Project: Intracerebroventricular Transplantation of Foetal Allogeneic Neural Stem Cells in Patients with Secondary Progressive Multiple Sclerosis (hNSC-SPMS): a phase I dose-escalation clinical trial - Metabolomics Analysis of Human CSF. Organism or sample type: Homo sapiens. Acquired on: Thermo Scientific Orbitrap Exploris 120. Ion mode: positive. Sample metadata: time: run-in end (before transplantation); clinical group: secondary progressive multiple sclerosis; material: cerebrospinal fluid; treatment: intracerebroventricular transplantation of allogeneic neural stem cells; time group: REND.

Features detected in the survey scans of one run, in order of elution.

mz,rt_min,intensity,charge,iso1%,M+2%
529.085,3.53,1.4e5,1,39,30
767.136,3.53,2.7e5,1,74,45
891.232,3.53,1.2e5,1,70,-
698.500,3.53,9.8e4,1,57,-
83.060,3.54,3.0e5,-,-,-
87.092,3.54,1.9e5,-,-,-
780.191,3.55,7.4e5,1,66,49
85.076,3.55,4.6e5,-,-,-
124.087,3.55,3.6e5,-,-,-
101.071,3.55,9.2e4,-,-,-
667.177,3.55,8.4e4,-,-,-
727.144,3.55,7.7e4,1,60,43
952.305,3.55,6.8e4,1,73,-
284.295,3.55,6.8e4,-,-,-
745.154,3.55,6.4e4,1,63,57
110.522,3.55,6.0e4,-,-,-
107.061,3.55,5.9e4,-,-,-
809.223,3.55,5.8e4,-,-,-
808.224,3.55,5.5e4,-,-,-
95.061,3.55,5.2e4,-,-,-
936.220,3.55,5.1e4,1,41,-
890.234,3.55,1.5e5,-,-,-
947.199,3.55,1.1e5,-,-,-
807.129,3.55,4.9e4,1,73,-
103.955,3.56,3.0e5,-,-,-
686.219,3.56,1.3e5,1,54,45
951.287,3.56,6.3e4,-,-,-
85.076,3.57,3.0e5,-,-,-
163.098,3.57,1.3e5,-,-,-
88.076,3.57,5.7e4,-,-,-
135.003,3.57,1.5e5,-,-,-
945.200,3.57,1.4e5,-,-,-
310.311,3.57,1.1e5,-,-,-
218.920,3.57,6.2e4,-,-,-
228.956,3.57,5.5e4,-,-,-
691.175,3.58,8.1e4,1,55,-
647.166,3.58,7.6e4,1,60,-
785.166,3.58,7.4e4,-,-,-
948.199,3.58,6.3e4,-,-,-
783.069,3.58,5.9e4,-,-,-
642.211,3.58,4.8e4,1,50,-
352.898,3.59,7.4e4,-,-,-
488.873,3.59,6.5e4,-,-,-
430.914,3.59,8.1e5,1,7,-
294.939,3.59,4.3e5,-,-,-
474.940,3.59,4.9e4,-,-,-
718.209,3.60,4.0e5,1,53,41
420.885,3.60,8.0e4,-,-,-
184.986,3.60,7.4e4,-,-,-
85.076,3.61,4.3e5,-,-,-
124.087,3.61,3.1e5,-,-,-
566.889,3.61,2.3e5,-,-,-
83.060,3.61,1.9e5,-,-,-
145.985,3.62,5.8e5,-,-,-
103.956,3.62,3.0e5,-,-,-
541.121,3.62,1.6e5,1,41,28
110.522,3.62,5.1e4,-,-,-
536.166,3.63,4.9e5,1,38,26
610.185,3.63,2.1e5,1,45,30
777.137,3.63,8.1e4,-,-,-
745.154,3.63,8.0e4,-,-,-
732.224,3.63,5.7e4,1,68,44
817.279,3.63,4.8e4,1,78,60
669.156,3.63,5.7e5,1,54,40
762.181,3.63,3.7e5,1,75,48
767.136,3.63,2.0e5,1,69,54
147.977,3.63,5.5e4,-,-,-
80.050,3.64,6.2e5,-,-,-
688.161,3.64,1.4e5,1,49,46
785.653,3.64,4.8e4,-,-,-
693.117,3.65,1.8e5,1,50,43
901.575,3.65,5.4e4,-,-,-
834.599,3.65,8.4e4,-,-,-
781.555,3.65,6.0e4,-,-,-
174.128,3.66,1.9e5,-,-,-
768.592,3.66,9.1e4,-,-,-
799.160,3.66,3.8e5,-,-,-
503.108,3.67,7.6e5,-,-,-
372.100,3.67,7.5e5,1,10,-
373.098,3.67,5.6e5,-,-,-
299.062,3.67,5.4e5,-,-,-
248.059,3.67,4.5e5,-,-,-
429.089,3.67,4.3e5,1,34,18
593.158,3.67,4.2e5,1,36,-
725.164,3.67,4.2e5,-,-,-
331.285,3.67,4.1e5,1,16,-
535.171,3.67,3.6e5,-,-,-
322.078,3.67,3.4e5,-,-,-
726.167,3.67,3.3e5,-,-,-
917.164,3.67,3.2e5,-,-,-
850.174,3.67,2.8e5,1,73,-
727.162,3.67,2.7e5,-,-,-
357.067,3.67,2.5e5,-,-,-
505.105,3.67,2.0e5,-,-,-
167.055,3.67,2.0e5,-,-,-
919.158,3.67,1.9e5,-,-,-
382.044,3.67,1.8e5,-,-,-
149.045,3.67,1.7e5,-,-,-
390.111,3.67,1.6e5,-,-,-
300.061,3.67,1.5e5,-,-,-
225.060,3.67,1.1e5,-,-,-
271.227,3.67,6.8e4,-,-,-
407.066,3.67,6.5e4,-,-,-
780.192,3.67,5.5e5,-,-,-
356.069,3.67,2.4e5,-,-,-
281.051,3.67,2.2e5,-,-,-
801.158,3.67,1.7e5,-,-,-
217.105,3.67,1.0e5,-,-,-
792.248,3.67,9.9e4,-,-,-
190.071,3.67,7.6e4,-,-,-
239.095,3.67,6.0e4,-,-,-
766.165,3.68,2.4e5,1,78,57
415.037,3.68,9.8e4,-,-,-
835.603,3.68,9.5e4,-,-,-
727.144,3.68,8.1e4,-,-,-
389.112,3.68,4.9e5,-,-,-
373.081,3.68,1.2e5,-,-,-
751.143,3.68,1.1e5,1,73,-
141.102,3.68,7.5e4,-,-,-
746.190,3.69,2.9e5,1,37,-
504.108,3.69,2.2e5,-,-,-
224.063,3.69,1.5e5,-,-,-
728.161,3.69,1.0e5,-,-,-
323.077,3.69,6.2e4,-,-,-
849.176,3.69,4.1e5,-,-,-
765.158,3.69,3.0e5,-,-,-
359.029,3.69,2.3e5,-,-,-
920.160,3.69,1.4e5,-,-,-
537.150,3.69,1.2e5,-,-,-
391.109,3.69,6.9e4,-,-,-
806.263,3.70,6.0e5,1,72,28
298.082,3.70,1.4e5,-,-,-
301.059,3.70,6.4e4,-,-,-
110.521,3.70,5.7e4,-,-,-
308.026,3.70,2.5e5,-,-,-
852.172,3.70,1.4e5,-,-,-
229.141,3.70,7.3e4,-,-,-
918.164,3.70,2.6e5,-,-,-
790.246,3.70,1.6e5,1,63,-
299.079,3.70,9.7e4,-,-,-
237.081,3.70,7.3e4,-,-,-
67.042,3.70,6.1e4,-,-,-
797.162,3.71,6.7e5,1,69,-
800.162,3.71,2.8e5,-,-,-
158.096,3.71,1.2e5,-,-,-
812.616,3.71,1.2e5,-,-,-
808.169,3.71,1.2e5,-,-,-
597.224,3.71,1.1e5,-,-,-
374.098,3.71,9.4e4,-,-,-
926.271,3.71,5.1e4,-,-,-
80.050,3.72,7.1e5,-,-,-
87.092,3.72,5.1e5,-,-,-
107.061,3.72,1.5e5,-,-,-
88.076,3.72,1.3e5,-,-,-
924.271,3.72,1.0e5,-,-,-
82.048,3.72,1.0e5,-,-,-
82.053,3.72,9.4e4,-,-,-
912.198,3.72,7.0e4,-,-,-
166.098,3.72,6.5e4,-,-,-
179.093,3.72,9.1e4,-,-,-
777.137,3.73,2.6e5,1,62,-
170.096,3.73,1.1e5,-,-,-
100.112,3.73,7.7e4,-,-,-
597.117,3.73,6.3e4,-,-,-
914.196,3.73,6.1e4,-,-,-
780.192,3.73,7.7e5,-,-,-
732.224,3.73,9.9e4,1,56,56
799.119,3.73,7.8e4,-,-,-
808.224,3.74,7.7e4,1,57,-
932.203,3.74,1.1e5,-,-,-
745.155,3.74,1.0e5,-,-,-
746.155,3.74,8.0e4,1,77,-
926.248,3.74,5.5e4,1,63,87
845.113,3.74,5.0e4,1,66,-
934.205,3.74,5.0e4,-,-,-
841.155,3.75,5.3e4,-,-,-
931.202,3.75,1.4e5,-,-,-
590.267,3.76,2.4e5,1,37,-
389.112,3.76,1.6e5,-,-,-
933.202,3.76,9.9e4,-,-,-
101.071,3.76,1.4e5,-,-,-
243.942,3.76,7.0e4,-,-,-
127.087,3.76,6.7e4,-,-,-
820.077,3.76,6.3e4,-,-,-
270.978,3.77,1.8e5,-,-,-
783.069,3.77,1.4e5,-,-,-
261.131,3.77,9.8e4,-,-,-
321.240,3.77,7.3e4,-,-,-
799.578,3.77,7.0e4,-,-,-
829.568,3.77,6.4e4,-,-,-
800.583,3.77,5.9e4,-,-,-
842.071,3.77,5.4e4,2,123,-
855.207,3.77,5.3e4,-,-,-
834.093,3.77,4.8e4,-,-,-
808.077,3.77,3.2e5,1,48,-
69.045,3.77,2.2e5,-,-,-
794.568,3.77,2.2e5,-,-,-
875.559,3.77,1.3e5,-,-,-
944.558,3.77,1.3e5,1,48,-
367.246,3.77,1.0e5,-,-,-
795.204,3.77,9.0e4,1,77,65
150.128,3.77,8.9e4,-,-,-
771.577,3.77,7.7e4,-,-,-
703.214,3.77,7.7e4,-,-,-
353.266,3.77,7.4e4,-,-,-
474.940,3.77,6.8e4,-,-,-
931.549,3.77,6.4e4,-,-,-
925.693,3.77,5.9e4,-,-,-
406.953,3.77,5.4e4,-,-,-
909.556,3.77,5.2e4,2,107,-
863.561,3.77,4.8e4,-,-,-
305.172,3.77,4.6e4,-,-,-
850.555,3.78,6.1e5,1,43,12
707.170,3.78,4.9e5,1,62,41
876.571,3.78,4.1e5,-,-,-
352.898,3.78,2.8e5,-,-,-
795.574,3.78,2.7e5,2,87,-
135.003,3.78,2.6e5,-,-,-
422.882,3.78,1.3e5,-,-,-
105.043,3.78,1.1e5,-,-,-
772.585,3.78,1.0e5,-,-,-
383.204,3.78,9.2e4,-,-,-
558.857,3.78,9.1e4,-,-,-
307.188,3.78,9.1e4,-,-,-
919.546,3.78,8.7e4,-,-,-
284.910,3.78,8.1e4,-,-,-
541.121,3.78,8.0e4,-,-,-
912.685,3.78,7.4e4,-,-,-
291.193,3.78,6.2e4,-,-,-
365.194,3.78,6.1e4,-,-,-
897.555,3.78,5.8e4,-,-,-
615.140,3.78,5.7e4,-,-,-
756.552,3.78,5.7e4,-,-,-
942.543,3.78,5.6e4,-,-,-
493.202,3.78,5.3e4,-,-,-
819.608,3.78,5.1e4,-,-,-
854.827,3.78,5.1e4,-,-,-
734.570,3.78,4.9e4,-,-,-
216.923,3.78,6.4e5,-,-,-
540.890,3.78,6.2e5,1,9,-
608.877,3.78,6.1e5,1,9,-
472.902,3.78,4.8e5,-,-,-
420.885,3.78,3.9e5,-,-,-
488.873,3.78,2.8e5,-,-,-
556.860,3.78,2.7e5,-,-,-
744.853,3.78,2.5e5,-,-,-
900.571,3.78,2.5e5,1,55,-
693.117,3.78,2.3e5,1,49,44
676.865,3.78,2.0e5,-,-,-
816.588,3.78,2.0e5,1,51,-
820.583,3.78,1.8e5,2,83,-
218.920,3.78,1.8e5,-,-,-
692.835,3.78,1.7e5,-,-,-
624.848,3.78,1.7e5,-,-,-
411.094,3.78,1.6e5,1,37,-
760.822,3.78,1.5e5,-,-,-
880.827,3.78,1.3e5,-,-,-
736.858,3.78,1.2e5,-,-,-
354.895,3.78,1.1e5,-,-,-
490.869,3.78,1.1e5,-,-,-
828.810,3.78,1.1e5,-,-,-
84.081,3.78,1.0e5,-,-,-
940.820,3.78,9.9e4,-,-,-
896.798,3.78,8.4e4,-,-,-
819.575,3.78,8.4e4,-,-,-
784.077,3.78,8.1e4,-,-,-
858.599,3.78,7.7e4,-,-,-
878.692,3.78,6.7e4,-,-,-
878.581,3.78,6.2e4,-,-,-
812.672,3.78,5.8e4,-,-,-
407.346,3.78,5.4e4,-,-,-
833.085,3.78,4.9e4,-,-,-
841.568,3.78,4.8e4,-,-,-
848.539,3.78,4.7e4,-,-,-
906.826,3.79,5.5e5,1,11,-
521.118,3.79,4.9e5,1,50,21
874.555,3.79,2.4e5,-,-,-
780.552,3.79,2.2e5,1,53,-
872.832,3.79,2.0e5,-,-,-
804.845,3.79,1.9e5,-,-,-
790.572,3.79,1.7e5,-,-,-
447.116,3.79,1.6e5,-,-,-
974.814,3.79,1.3e5,-,-,-
813.619,3.79,1.2e5,-,-,-
835.667,3.79,1.1e5,1,57,-
84.045,3.79,1.0e5,-,-,-
645.187,3.79,1.0e5,-,-,-
256.264,3.79,7.9e4,-,-,-
397.332,3.79,7.2e4,-,-,-
789.621,3.79,6.5e4,-,-,-
611.169,3.79,5.4e4,-,-,-
649.125,3.79,4.3e5,1,49,35
800.161,3.79,2.1e5,-,-,-
833.651,3.79,1.1e5,-,-,-
813.686,3.79,1.1e5,-,-,-
480.157,3.79,9.9e4,-,-,-
314.850,3.79,8.0e5,-,-,-
209.946,3.79,7.6e5,-,-,-
105.954,3.79,6.1e5,-,-,-
145.979,3.79,3.6e5,-,-,-
230.140,3.79,3.2e5,-,-,-
94.546,3.80,5.1e5,-,-,-
255.939,3.80,5.1e5,-,-,-
131.035,3.80,5.0e5,-,-,-
333.047,3.80,4.1e5,-,-,-
364.798,3.80,3.8e5,-,-,-
246.862,3.80,7.7e5,-,-,-
188.979,3.80,7.3e5,-,-,-
304.902,3.80,7.3e5,-,-,-
107.020,3.80,6.8e5,-,-,-
234.132,3.80,6.8e5,-,-,-
118.029,3.80,6.7e5,-,-,-
302.916,3.80,6.6e5,-,-,-
130.035,3.80,6.3e5,-,-,-
183.982,3.80,5.9e5,-,-,-
332.911,3.80,5.6e5,-,-,-
226.012,3.80,5.6e5,-,-,-
142.991,3.80,5.5e5,-,-,-
200.996,3.80,5.4e5,-,-,-
204.020,3.80,4.9e5,-,-,-
95.044,3.80,4.9e5,-,-,-
406.758,3.80,4.8e5,-,-,-
291.885,3.80,4.6e5,-,-,-
303.904,3.80,4.6e5,-,-,-
112.517,3.80,4.5e5,-,-,-
169.977,3.80,4.4e5,-,-,-
248.148,3.80,4.4e5,-,-,-
479.723,3.80,4.2e5,-,-,-
228.008,3.80,4.2e5,-,-,-
201.991,3.80,4.1e5,-,-,-
318.792,3.80,3.8e5,-,-,-
444.764,3.80,3.7e5,-,-,-
122.964,3.80,3.7e5,-,-,-
331.914,3.80,3.4e5,-,-,-
157.988,3.80,3.3e5,-,-,-
405.824,3.80,3.3e5,-,-,-
197.001,3.80,3.3e5,-,-,-
69.994,3.80,3.3e5,-,-,-
114.558,3.80,3.2e5,-,-,-
78.999,3.80,3.1e5,-,-,-
125.536,3.80,3.0e5,-,-,-
123.040,3.80,3.0e5,-,-,-
113.528,3.80,2.9e5,-,-,-
161.995,3.80,2.9e5,-,-,-
407.066,3.80,2.3e5,-,-,-
211.011,3.80,2.1e5,-,-,-
378.209,3.80,1.7e5,-,-,-
101.509,3.81,7.8e5,-,-,-
424.766,3.81,7.4e5,2,75,-
196.017,3.81,7.3e5,-,-,-
411.758,3.81,7.3e5,2,51,-
114.964,3.81,6.9e5,-,-,-
157.974,3.81,6.7e5,-,-,-
167.986,3.81,6.7e5,-,-,-
188.000,3.81,6.5e5,-,-,-
420.266,3.81,6.5e5,-,-,-
419.258,3.81,6.4e5,-,-,-
432.265,3.81,5.7e5,-,-,-
119.528,3.81,5.7e5,-,-,-
117.960,3.81,5.3e5,-,-,-
478.330,3.81,5.1e5,-,-,-
145.954,3.81,5.0e5,-,-,-
185.997,3.81,5.0e5,-,-,-
480.224,3.81,5.0e5,-,-,-
120.026,3.81,4.9e5,-,-,-
555.176,3.81,4.8e5,-,-,-
133.033,3.81,4.6e5,-,-,-
155.987,3.81,4.4e5,-,-,-
431.766,3.81,4.0e5,-,-,-
77.500,3.81,3.9e5,-,-,-
446.273,3.81,3.6e5,-,-,-
68.495,3.81,3.6e5,-,-,-
143.981,3.81,3.5e5,-,-,-
556.173,3.81,3.5e5,-,-,-
296.538,3.81,3.2e5,-,-,-
77.001,3.81,3.2e5,-,-,-
169.006,3.81,2.8e5,-,-,-
160.970,3.81,2.8e5,-,-,-
129.979,3.81,2.7e5,-,-,-
354.932,3.81,2.7e5,-,-,-
128.951,3.81,2.7e5,-,-,-
412.777,3.81,2.7e5,-,-,-
203.081,3.81,2.6e5,-,-,-
506.361,3.81,2.6e5,-,-,-
254.645,3.81,2.6e5,-,-,-
399.758,3.81,2.5e5,-,-,-
174.999,3.81,2.5e5,-,-,-
800.553,3.81,2.3e5,-,-,-
398.750,3.81,2.2e5,-,-,-
411.769,3.81,2.1e5,-,-,-
206.018,3.81,2.0e5,-,-,-
702.214,3.81,1.9e5,-,-,-
313.929,3.81,1.9e5,-,-,-
812.553,3.81,1.8e5,2,108,-
420.290,3.81,7.6e5,2,51,-
172.006,3.81,7.5e5,-,-,-
338.906,3.81,7.1e5,-,-,-
419.766,3.81,7.0e5,-,-,-
299.879,3.81,6.0e5,-,-,-
178.991,3.81,5.9e5,-,-,-
